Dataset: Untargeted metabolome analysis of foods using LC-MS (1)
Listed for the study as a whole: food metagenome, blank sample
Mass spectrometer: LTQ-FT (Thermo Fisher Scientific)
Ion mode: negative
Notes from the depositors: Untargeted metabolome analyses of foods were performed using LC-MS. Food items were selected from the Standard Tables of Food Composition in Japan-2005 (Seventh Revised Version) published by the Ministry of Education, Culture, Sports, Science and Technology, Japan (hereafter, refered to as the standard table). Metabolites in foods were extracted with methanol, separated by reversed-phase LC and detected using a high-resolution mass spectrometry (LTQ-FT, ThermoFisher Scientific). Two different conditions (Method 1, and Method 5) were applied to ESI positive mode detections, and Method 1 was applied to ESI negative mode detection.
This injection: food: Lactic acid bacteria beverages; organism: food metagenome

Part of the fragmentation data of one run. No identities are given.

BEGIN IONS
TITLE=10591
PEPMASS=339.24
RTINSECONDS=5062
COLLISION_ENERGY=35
182.95 24
295.11 10
295.93 5
321.32 100
323.29 19
END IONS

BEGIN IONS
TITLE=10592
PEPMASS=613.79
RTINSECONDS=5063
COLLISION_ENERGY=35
338.42 33
373.14 36
439.96 61
553.55 40
563.02 54
572.03 100
577.89 51
594.91 59
596.30 55
598.92 40
END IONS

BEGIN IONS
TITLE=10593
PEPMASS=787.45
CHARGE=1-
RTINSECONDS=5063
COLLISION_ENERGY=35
456.14 100
457.27 27
749.95 8
750.85 6
768.71 7
770.12 5
END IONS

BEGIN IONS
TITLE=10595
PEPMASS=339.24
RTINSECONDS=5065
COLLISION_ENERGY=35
183.05 25
295.25 10
321.36 100
323.26 16
END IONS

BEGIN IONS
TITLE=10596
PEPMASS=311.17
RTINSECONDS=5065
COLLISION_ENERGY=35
170.04 9
182.96 100
183.98 15
197.17 6
198.08 9
249.34 14
267.20 24
283.34 11
293.29 95
311.32 16
END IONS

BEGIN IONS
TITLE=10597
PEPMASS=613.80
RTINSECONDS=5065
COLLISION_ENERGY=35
295.57 26
408.92 32
454.24 29
491.42 22
515.38 23
527.14 42
535.14 70
570.35 32
578.28 48
595.27 100
END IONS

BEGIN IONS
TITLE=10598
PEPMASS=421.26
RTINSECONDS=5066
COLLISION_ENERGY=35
325.36 32
339.28 70
341.37 44
343.40 40
347.24 28
357.36 100
375.15 52
377.29 46
402.49 49
403.43 49
END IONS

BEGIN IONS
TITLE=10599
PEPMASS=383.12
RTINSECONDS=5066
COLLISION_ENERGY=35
161.14 7
303.36 73
321.45 6
323.14 35
337.38 7
339.11 24
341.11 100
347.22 10
364.09 12
365.29 28
END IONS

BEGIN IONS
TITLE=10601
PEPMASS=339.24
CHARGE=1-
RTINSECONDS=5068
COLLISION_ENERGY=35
182.96 22
197.15 5
295.26 11
321.32 100
323.28 11
END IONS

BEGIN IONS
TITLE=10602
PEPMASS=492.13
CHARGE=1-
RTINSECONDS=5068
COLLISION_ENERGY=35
454.26 41
455.35 15
456.28 100
457.36 4
473.42 5
END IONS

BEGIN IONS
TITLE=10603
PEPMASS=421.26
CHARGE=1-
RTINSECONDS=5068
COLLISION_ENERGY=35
244.81 30
331.08 22
339.21 33
357.36 100
374.62 17
377.11 13
384.05 30
386.22 37
403.29 95
405.18 26
END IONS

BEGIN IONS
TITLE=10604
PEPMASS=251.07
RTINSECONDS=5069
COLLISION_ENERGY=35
113.00 78
143.04 36
161.10 64
190.89 39
195.17 64
207.02 45
209.24 100
214.91 79
233.09 75
251.14 95
END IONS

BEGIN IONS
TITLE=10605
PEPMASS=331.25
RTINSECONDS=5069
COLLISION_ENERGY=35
204.86 5
247.02 4
251.32 7
272.87 4
285.05 17
287.03 9
288.05 7
295.29 8
296.20 6
313.25 100
END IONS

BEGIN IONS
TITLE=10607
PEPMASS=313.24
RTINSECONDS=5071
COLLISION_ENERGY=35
183.00 14
185.19 17
197.30 31
199.16 17
251.30 50
253.25 23
267.26 16
269.19 32
295.14 100
297.03 26
END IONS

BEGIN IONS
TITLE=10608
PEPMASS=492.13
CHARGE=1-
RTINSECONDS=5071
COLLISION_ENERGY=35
407.14 5
449.08 6
454.14 39
455.26 16
456.35 100
473.26 5
473.98 5
474.83 10
END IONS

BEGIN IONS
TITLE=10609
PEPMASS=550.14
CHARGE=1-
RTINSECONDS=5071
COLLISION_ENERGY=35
219.88 100
336.03 8
454.13 54
491.62 9
494.59 10
504.37 8
505.86 17
514.19 55
518.49 25
532.10 16
END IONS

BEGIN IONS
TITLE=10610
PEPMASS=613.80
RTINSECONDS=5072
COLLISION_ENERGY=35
369.08 59
372.10 71
485.43 52
532.76 100
568.24 44
577.66 67
591.77 70
595.64 67
596.26 54
597.06 54
END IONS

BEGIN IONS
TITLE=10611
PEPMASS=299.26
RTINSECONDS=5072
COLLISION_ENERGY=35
237.18 36
239.13 8
253.32 33
254.73 10
255.42 38
263.30 51
280.66 22
281.36 100
282.17 13
283.03 40
END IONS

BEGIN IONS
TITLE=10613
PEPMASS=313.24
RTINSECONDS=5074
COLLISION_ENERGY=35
183.08 15
197.23 18
199.11 8
245.04 7
251.37 26
253.20 9
267.24 10
269.24 26
295.31 100
297.13 11
END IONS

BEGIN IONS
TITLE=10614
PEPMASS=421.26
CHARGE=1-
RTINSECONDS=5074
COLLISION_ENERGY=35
325.25 25
339.30 53
341.44 34
357.27 65
374.74 33
377.30 20
385.05 18
386.33 25
402.78 100
403.58 61
END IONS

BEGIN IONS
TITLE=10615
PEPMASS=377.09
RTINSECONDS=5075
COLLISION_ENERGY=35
183.53 5
237.13 9
263.26 9
285.28 6
331.06 7
341.21 100
349.62 6
358.51 8
359.29 25
END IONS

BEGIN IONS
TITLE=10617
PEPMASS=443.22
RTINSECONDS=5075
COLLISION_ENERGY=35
235.43 30
353.39 57
355.17 22
383.36 24
387.25 100
389.42 22
397.26 56
399.27 57
424.21 60
425.07 91
END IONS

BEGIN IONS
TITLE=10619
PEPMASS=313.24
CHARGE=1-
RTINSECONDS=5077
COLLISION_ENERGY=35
183.16 13
184.98 15
197.25 12
199.11 9
251.38 26
253.24 21
267.17 10
269.30 22
295.28 100
297.32 9
END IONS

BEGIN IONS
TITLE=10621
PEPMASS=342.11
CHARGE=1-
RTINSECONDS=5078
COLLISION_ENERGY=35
178.99 7
180.01 6
199.12 9
297.24 8
298.38 4
323.30 100
324.23 37
325.29 26
326.33 9
END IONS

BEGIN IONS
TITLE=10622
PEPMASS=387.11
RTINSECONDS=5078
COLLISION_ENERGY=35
325.21 8
341.22 100
351.32 9
368.39 14
369.29 39
END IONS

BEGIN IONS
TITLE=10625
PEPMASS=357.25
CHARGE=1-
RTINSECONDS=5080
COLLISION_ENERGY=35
323.31 14
339.28 100
341.24 8
END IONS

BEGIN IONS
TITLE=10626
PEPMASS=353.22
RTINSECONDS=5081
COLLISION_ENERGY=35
259.29 21
309.24 8
317.36 8
335.34 100
337.37 29
END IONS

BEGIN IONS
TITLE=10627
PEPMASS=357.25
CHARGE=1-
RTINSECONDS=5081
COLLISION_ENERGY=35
340.67 9
341.31 100
343.28 8
END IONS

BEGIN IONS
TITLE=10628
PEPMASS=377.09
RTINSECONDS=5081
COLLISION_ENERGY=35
160.92 4
196.83 4
214.99 7
333.26 8
339.55 6
341.20 100
358.44 16
359.36 37
361.27 6
END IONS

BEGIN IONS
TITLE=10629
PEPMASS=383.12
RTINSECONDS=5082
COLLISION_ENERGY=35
303.31 62
311.49 5
321.62 5
323.21 36
339.23 15
341.19 100
345.16 4
355.34 11
364.43 11
365.42 52
END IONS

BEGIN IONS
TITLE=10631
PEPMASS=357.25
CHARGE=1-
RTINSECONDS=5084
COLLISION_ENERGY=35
285.24 5
313.30 7
323.33 22
339.29 100
341.33 14
END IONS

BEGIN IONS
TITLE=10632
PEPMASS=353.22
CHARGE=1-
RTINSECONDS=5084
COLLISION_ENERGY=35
259.30 11
309.29 14
317.43 6
335.29 100
337.37 31
END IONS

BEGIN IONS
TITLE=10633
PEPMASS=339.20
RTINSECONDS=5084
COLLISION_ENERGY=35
183.01 19
184.03 4
295.25 9
321.27 100
323.30 15
END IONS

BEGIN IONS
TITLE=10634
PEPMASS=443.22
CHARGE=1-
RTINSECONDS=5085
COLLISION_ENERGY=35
224.92 20
295.37 22
343.31 19
353.39 67
357.43 20
369.29 29
387.43 62
398.45 25
407.38 25
425.15 100
END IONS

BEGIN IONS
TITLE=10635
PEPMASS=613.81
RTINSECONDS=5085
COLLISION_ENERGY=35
383.87 40
527.28 47
559.76 34
566.71 46
567.90 44
575.21 57
577.56 53
578.17 36
582.12 54
595.38 100
END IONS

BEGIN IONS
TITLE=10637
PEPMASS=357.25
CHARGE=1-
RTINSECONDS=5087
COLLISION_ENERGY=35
243.19 4
257.29 5
285.34 7
323.41 16
339.25 100
341.37 9
END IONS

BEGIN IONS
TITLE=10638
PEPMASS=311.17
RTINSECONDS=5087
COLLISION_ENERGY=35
183.04 100
184.04 15
196.90 8
198.14 6
247.14 6
249.22 19
267.37 12
283.12 6
293.23 61
311.34 17
END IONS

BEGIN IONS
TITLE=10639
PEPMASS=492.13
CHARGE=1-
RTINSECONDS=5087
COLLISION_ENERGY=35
421.24 4
430.14 6
445.68 13
454.20 32
455.54 17
456.28 100
457.19 4
473.96 39
478.04 5
END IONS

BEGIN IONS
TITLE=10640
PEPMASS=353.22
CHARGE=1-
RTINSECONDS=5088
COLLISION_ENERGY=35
183.14 4
259.23 9
309.05 4
317.27 4
335.24 100
337.38 13
END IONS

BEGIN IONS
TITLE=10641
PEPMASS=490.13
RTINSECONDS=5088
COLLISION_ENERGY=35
428.22 6
439.92 5
444.26 4
446.46 4
452.40 8
453.70 8
454.35 100
471.67 8
472.39 7
END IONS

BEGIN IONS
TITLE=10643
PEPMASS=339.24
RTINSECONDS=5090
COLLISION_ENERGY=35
183.06 16
321.37 100
323.30 19
END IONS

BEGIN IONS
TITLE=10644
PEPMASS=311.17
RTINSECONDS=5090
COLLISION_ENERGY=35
170.02 5
183.06 100
183.96 16
197.03 10
224.92 6
247.18 7
249.36 18
267.22 10
293.32 73
311.26 18
END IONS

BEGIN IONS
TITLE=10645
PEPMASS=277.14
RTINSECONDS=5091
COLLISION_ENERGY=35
113.01 10
121.04 12
127.13 65
134.00 95
135.11 47
147.03 15
205.10 16
233.05 100
235.30 20
259.00 57
END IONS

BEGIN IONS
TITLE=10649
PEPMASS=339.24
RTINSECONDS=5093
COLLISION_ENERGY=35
183.03 24
295.32 8
321.25 100
323.31 17
339.40 5
END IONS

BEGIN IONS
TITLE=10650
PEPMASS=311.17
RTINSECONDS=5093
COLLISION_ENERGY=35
183.00 100
184.09 15
197.06 11
243.01 5
247.14 14
249.14 13
265.06 6
267.31 19
293.20 65
311.20 12
END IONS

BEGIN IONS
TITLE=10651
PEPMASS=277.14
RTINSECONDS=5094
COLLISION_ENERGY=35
121.07 14
127.10 47
134.02 83
134.99 18
147.01 11
205.15 21
215.09 8
233.18 100
235.30 12
259.11 26
END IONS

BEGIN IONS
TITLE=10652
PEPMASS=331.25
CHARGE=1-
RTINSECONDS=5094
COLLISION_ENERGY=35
263.11 4
268.31 4
284.97 14
286.27 6
287.15 19
288.04 4
295.15 17
296.14 8
313.22 100
315.22 5
END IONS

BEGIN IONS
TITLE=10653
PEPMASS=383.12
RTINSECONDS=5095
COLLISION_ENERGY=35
143.21 9
299.35 7
303.30 34
309.49 6
321.37 8
323.17 27
325.30 7
337.19 10
341.11 100
365.25 46
END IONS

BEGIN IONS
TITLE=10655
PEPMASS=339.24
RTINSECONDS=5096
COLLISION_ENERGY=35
182.96 27
184.02 4
295.28 8
321.21 100
323.36 16
END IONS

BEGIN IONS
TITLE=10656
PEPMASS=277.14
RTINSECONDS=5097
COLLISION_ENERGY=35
106.91 7
120.99 22
127.13 26
133.97 100
135.03 28
146.89 5
187.03 7
205.05 21
233.12 56
259.18 10
END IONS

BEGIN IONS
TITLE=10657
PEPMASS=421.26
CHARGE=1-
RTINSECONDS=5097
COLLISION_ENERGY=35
241.04 12
321.27 17
325.41 21
339.33 19
357.37 39
359.35 7
375.03 16
385.20 7
403.25 100
404.24 9
END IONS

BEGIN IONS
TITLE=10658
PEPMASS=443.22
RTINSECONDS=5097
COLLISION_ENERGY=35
337.30 34
353.43 100
355.28 90
371.38 43
387.26 34
397.03 40
399.27 50
407.00 38
424.45 87
425.23 55
END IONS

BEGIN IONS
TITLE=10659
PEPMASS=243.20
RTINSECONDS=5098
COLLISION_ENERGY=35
169.12 27
179.30 21
181.07 21
182.97 11
197.33 55
199.13 100
207.00 19
225.21 74
225.96 19
227.07 22
END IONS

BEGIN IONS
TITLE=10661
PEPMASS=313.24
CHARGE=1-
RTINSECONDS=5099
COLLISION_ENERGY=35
183.11 7
197.22 11
199.24 7
213.28 5
251.13 22
253.09 8
255.27 6
267.21 8
269.10 11
295.18 100
END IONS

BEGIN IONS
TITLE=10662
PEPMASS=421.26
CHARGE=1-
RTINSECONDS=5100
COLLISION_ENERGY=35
325.41 39
339.48 26
343.35 30
355.32 24
357.48 90
375.14 53
377.22 24
384.04 59
386.00 32
403.44 100
END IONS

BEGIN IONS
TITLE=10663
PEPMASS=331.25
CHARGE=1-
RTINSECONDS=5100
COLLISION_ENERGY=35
241.03 9
251.13 7
253.55 7
255.35 5
256.96 7
269.49 7
287.24 10
295.31 5
299.03 4
313.41 100
END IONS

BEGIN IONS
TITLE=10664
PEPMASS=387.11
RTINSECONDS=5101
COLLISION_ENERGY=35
185.07 5
341.20 100
341.96 4
368.26 7
369.25 28
371.43 16
END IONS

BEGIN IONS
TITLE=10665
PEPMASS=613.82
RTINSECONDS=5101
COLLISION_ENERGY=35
383.24 49
493.35 93
497.45 40
553.25 54
554.54 56
567.13 49
575.38 48
595.08 100
595.92 99
604.16 39
END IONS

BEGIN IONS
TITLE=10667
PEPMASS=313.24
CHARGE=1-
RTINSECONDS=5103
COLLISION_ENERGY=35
197.19 15
199.18 9
249.30 8
251.27 19
253.18 11
267.15 7
269.17 31
277.21 9
285.01 7
295.20 100
END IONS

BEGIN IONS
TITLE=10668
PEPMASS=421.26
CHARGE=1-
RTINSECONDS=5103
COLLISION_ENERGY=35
325.29 58
339.32 66
357.26 80
374.97 57
377.44 30
378.27 21
384.60 29
386.38 29
403.52 100
404.41 20
END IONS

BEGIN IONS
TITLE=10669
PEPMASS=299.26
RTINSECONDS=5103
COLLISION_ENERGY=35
237.21 21
253.30 27
254.68 14
255.42 24
262.00 20
263.16 20
263.88 12
271.34 26
281.19 100
283.22 14
END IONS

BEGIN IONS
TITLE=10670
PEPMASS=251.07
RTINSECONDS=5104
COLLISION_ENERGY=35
160.93 59
176.94 46
183.13 32
189.16 38
204.96 31
207.11 63
209.35 54
214.76 73
233.16 79
251.21 100
END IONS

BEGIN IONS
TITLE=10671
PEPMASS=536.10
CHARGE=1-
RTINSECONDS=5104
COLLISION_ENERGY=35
245.40 9
411.47 10
446.21 27
457.17 9
482.21 9
497.08 12
498.27 20
499.39 23
500.20 100
518.35 9
END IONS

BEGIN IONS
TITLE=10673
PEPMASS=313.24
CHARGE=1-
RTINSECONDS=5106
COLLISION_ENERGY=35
185.02 14
197.19 16
199.15 12
251.20 30
253.24 17
267.29 13
268.65 10
269.30 15
270.98 7
295.25 100
END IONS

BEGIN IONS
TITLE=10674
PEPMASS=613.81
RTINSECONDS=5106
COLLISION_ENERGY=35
341.29 29
437.50 33
500.23 37
515.59 37
567.18 100
577.41 26
578.74 86
595.16 48
596.24 37
604.33 28
END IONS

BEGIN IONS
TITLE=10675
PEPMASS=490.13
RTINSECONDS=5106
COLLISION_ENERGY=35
454.20 100
471.90 10
472.65 5
END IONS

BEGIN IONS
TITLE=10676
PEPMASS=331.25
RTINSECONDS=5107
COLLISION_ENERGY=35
234.91 8
251.33 10
261.25 6
268.21 7
269.44 6
285.04 19
287.10 17
294.91 11
313.31 100
331.12 7
END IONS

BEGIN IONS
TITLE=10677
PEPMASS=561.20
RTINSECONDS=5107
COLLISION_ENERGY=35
481.69 54
488.13 39
492.54 68
509.21 35
515.36 59
517.12 72
524.21 46
525.48 42
542.64 100
543.30 78
END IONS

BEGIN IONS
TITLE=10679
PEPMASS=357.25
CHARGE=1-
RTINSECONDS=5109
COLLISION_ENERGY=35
285.33 6
313.42 5
323.44 11
339.27 100
341.35 11
END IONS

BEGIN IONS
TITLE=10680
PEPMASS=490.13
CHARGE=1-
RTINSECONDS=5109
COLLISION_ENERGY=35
413.42 7
443.81 6
452.16 5
453.63 6
454.23 100
472.26 14
END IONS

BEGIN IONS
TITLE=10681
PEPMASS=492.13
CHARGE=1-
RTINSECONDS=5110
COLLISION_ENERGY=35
430.08 7
431.40 6
447.29 6
448.90 6
454.22 47
455.27 9
456.35 100
473.08 14
474.13 16
END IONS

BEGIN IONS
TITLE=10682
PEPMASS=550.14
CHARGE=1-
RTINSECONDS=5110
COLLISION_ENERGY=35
201.94 21
219.85 46
454.18 100
459.50 13
503.98 10
505.40 11
506.45 12
513.60 28
514.48 10
532.14 18
END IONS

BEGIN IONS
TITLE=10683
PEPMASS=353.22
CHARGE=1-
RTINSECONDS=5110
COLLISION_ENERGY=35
259.14 16
285.28 7
309.09 7
317.06 6
335.27 100
336.59 7
337.33 25
END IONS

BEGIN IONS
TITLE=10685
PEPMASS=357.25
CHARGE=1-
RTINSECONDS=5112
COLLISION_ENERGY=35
229.17 4
285.26 6
323.30 17
339.24 100
341.28 13
END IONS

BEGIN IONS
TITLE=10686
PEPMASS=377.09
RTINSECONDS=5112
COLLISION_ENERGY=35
215.07 12
285.23 12
315.19 5
331.04 6
332.56 5
333.20 6
341.11 100
345.42 5
358.47 8
359.42 25
END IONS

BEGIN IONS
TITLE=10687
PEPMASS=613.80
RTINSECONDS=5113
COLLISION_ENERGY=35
361.19 33
471.53 31
553.29 32
568.08 46
569.36 100
571.37 33
572.39 54
577.20 44
586.80 32
595.66 68
END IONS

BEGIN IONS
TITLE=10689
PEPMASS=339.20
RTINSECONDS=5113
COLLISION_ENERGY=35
182.98 22
295.16 6
321.35 100
323.24 17
END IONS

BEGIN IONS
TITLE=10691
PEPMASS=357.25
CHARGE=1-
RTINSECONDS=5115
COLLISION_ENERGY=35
285.22 4
299.31 4
313.23 6
323.30 16
339.32 100
341.35 19
END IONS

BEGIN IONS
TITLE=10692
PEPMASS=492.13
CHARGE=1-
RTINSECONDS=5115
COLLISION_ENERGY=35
445.56 5
447.47 7
454.23 41
455.52 29
456.24 100
474.31 7
END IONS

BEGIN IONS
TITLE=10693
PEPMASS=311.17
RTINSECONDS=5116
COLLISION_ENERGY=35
182.98 100
184.07 13
197.10 8
211.16 5
239.26 10
247.26 11
249.32 17
267.41 7
293.20 63
311.23 9
END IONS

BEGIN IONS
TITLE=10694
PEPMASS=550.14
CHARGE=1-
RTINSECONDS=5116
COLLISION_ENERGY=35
201.85 26
219.84 62
454.31 100
503.60 8
504.54 8
505.36 11
506.18 9
514.17 38
531.35 9
532.45 9
END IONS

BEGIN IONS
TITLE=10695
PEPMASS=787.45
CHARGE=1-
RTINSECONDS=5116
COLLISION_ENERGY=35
454.25 17
455.18 24
456.22 100
457.30 29
667.20 5
741.44 5
749.63 4
750.58 22
764.44 6
END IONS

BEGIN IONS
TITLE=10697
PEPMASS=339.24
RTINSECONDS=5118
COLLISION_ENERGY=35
182.98 27
184.07 6
295.17 8
321.26 100
323.27 13
END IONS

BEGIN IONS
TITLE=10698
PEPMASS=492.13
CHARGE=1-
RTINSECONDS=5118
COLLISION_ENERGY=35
445.29 6
454.19 36
455.26 24
456.21 100
473.51 4
END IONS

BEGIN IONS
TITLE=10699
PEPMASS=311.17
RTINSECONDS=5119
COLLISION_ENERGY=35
182.95 100
184.03 19
197.20 9
198.06 7
212.16 6
247.30 9
249.29 27
267.20 16
293.33 79
311.19 13
END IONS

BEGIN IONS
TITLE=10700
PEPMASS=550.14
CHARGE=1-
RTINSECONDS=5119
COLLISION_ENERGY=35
201.89 23
219.88 71
352.07 5
405.91 9
454.20 100
462.59 6
485.92 6
503.56 12
514.16 34
532.21 28
END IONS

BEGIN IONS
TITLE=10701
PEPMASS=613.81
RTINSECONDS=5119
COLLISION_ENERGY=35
226.10 39
325.30 44
472.41 53
506.21 39
519.43 65
561.73 38
570.27 55
577.71 87
583.82 39
595.61 100
END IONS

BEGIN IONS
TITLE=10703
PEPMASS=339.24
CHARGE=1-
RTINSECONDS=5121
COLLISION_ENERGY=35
183.01 22
271.19 5
295.20 7
321.27 100
323.24 16
END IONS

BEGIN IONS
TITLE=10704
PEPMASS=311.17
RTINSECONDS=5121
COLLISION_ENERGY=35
183.03 100
184.05 14
197.15 8
211.84 7
247.39 7
249.35 21
265.17 7
267.28 9
293.31 62
311.27 20
END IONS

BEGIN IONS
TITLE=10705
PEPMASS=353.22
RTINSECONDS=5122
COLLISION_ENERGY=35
240.44 4
259.34 19
309.34 12
334.27 4
335.26 100
337.28 25
END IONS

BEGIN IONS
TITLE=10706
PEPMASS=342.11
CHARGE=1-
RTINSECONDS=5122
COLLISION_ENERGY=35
179.20 5
180.15 5
297.56 17
306.16 4
323.28 100
324.21 27
325.35 18
END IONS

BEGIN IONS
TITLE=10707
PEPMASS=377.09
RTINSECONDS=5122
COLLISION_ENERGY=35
160.96 13
215.17 6
285.23 11
333.08 15
341.21 100
359.29 26
361.38 4
END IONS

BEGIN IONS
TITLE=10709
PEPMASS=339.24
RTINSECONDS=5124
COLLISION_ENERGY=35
183.02 25
183.96 4
295.15 5
321.34 100
323.24 19
END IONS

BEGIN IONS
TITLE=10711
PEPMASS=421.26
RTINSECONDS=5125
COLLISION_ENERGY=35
325.40 17
339.43 25
353.27 12
357.48 18
361.30 15
374.62 21
375.29 8
377.38 29
381.45 9
403.41 100
END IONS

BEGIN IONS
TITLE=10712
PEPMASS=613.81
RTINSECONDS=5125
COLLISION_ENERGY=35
411.15 64
442.97 55
500.38 40
539.03 63
567.42 85
576.45 79
577.74 76
595.13 100
595.76 72
596.47 53
END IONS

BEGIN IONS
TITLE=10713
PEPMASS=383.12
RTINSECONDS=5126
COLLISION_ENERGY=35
303.29 28
321.48 6
323.14 21
337.42 5
338.23 4
339.32 9
341.16 100
347.28 6
364.50 6
365.40 23
END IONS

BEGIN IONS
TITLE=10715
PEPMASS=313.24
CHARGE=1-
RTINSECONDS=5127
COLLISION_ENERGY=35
185.06 18
197.26 18
199.14 16
249.33 10
251.20 31
253.22 24
267.16 17
269.26 39
295.22 100
297.20 8
END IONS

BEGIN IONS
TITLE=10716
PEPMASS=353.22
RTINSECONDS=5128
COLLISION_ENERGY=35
259.24 11
277.18 5
309.24 8
335.32 100
337.26 21
END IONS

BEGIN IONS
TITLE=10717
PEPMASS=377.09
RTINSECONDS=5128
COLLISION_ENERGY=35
215.18 9
285.16 11
333.38 5
341.22 100
343.64 7
359.29 26
END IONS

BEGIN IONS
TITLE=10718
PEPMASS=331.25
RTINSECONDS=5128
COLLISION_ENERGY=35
199.21 5
251.34 8
253.20 5
263.17 5
287.10 15
294.89 6
303.08 4
313.30 100
END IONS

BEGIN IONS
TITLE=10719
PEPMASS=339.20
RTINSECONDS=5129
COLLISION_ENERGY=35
183.01 26
295.15 8
321.32 100
323.24 15
END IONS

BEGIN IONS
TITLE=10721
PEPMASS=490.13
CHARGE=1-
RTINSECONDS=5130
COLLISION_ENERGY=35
452.27 4
453.72 14
454.35 100
END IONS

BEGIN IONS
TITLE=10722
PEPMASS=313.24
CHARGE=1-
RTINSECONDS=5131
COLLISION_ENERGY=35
183.12 10
185.15 7
197.15 22
199.24 19
251.09 18
253.28 11
257.07 6
267.37 9
269.33 33
295.19 100
END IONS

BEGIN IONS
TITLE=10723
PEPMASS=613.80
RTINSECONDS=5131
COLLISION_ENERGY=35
344.20 52
382.11 67
404.89 89
463.56 64
475.38 75
517.40 93
571.30 100
578.14 43
598.27 46
605.38 91
END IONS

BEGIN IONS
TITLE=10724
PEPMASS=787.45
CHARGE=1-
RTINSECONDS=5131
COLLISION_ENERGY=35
441.36 8
454.14 8
455.58 30
456.27 100
457.24 41
715.45 7
741.26 8
748.32 11
751.76 8
768.98 6
END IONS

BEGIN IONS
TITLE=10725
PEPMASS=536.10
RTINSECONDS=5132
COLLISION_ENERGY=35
160.99 11
428.18 10
446.28 30
448.22 11
493.02 12
497.56 12
499.53 29
500.22 100
517.69 40
518.51 18
END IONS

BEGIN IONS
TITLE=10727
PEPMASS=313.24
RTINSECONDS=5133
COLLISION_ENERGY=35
183.18 13
184.98 17
197.18 20
199.21 12
251.38 41
253.30 24
267.15 26
269.22 55
294.67 14
295.28 100
END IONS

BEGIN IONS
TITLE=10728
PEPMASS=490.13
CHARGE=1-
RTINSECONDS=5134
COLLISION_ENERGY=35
444.03 6
452.11 10
454.15 100
471.29 4
END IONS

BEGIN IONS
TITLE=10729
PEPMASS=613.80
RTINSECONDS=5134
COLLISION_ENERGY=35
397.41 25
455.89 38
532.27 42
567.67 28
568.46 67
578.30 29
583.62 29
585.25 25
595.44 100
613.42 24
END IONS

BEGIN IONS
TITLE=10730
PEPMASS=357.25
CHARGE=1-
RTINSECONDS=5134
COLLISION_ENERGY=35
341.27 100
343.37 6
END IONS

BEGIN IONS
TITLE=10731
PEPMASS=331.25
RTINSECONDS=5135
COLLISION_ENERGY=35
195.10 5
235.31 5
253.07 6
269.37 7
285.19 10
287.08 5
295.24 9
303.39 6
313.25 100
315.38 9
END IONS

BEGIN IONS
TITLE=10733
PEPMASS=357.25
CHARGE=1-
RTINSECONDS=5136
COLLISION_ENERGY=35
285.40 4
323.32 9
339.29 100
341.27 13
END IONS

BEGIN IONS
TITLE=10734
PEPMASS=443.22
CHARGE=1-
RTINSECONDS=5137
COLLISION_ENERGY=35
290.22 22
297.49 26
335.31 40
337.26 27
353.46 61
387.48 100
389.63 34
397.40 81
399.55 77
425.39 84
END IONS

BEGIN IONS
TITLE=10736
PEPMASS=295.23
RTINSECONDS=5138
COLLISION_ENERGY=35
96.97 5
126.95 5
171.23 6
185.15 100
233.24 4
234.91 5
251.10 15
267.22 8
277.22 81
279.09 10
END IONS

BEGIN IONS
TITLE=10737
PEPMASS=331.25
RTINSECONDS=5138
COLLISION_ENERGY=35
251.49 5
268.22 13
287.12 8
288.03 15
288.87 4
295.18 4
297.47 7
301.05 5
313.32 100
END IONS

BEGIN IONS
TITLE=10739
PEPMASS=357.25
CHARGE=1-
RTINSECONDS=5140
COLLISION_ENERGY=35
215.30 6
285.36 5
299.52 6
323.35 7
339.30 100
341.30 9
END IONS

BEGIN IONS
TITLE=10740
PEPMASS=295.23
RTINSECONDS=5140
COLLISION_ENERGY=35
171.14 6
185.11 86
251.20 15
277.34 100
END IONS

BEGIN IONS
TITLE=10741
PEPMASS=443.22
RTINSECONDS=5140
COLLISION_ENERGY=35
335.23 41
353.23 97
356.64 48
383.26 100
387.29 63
388.26 41
397.12 59
398.65 36
399.46 75
425.76 46
END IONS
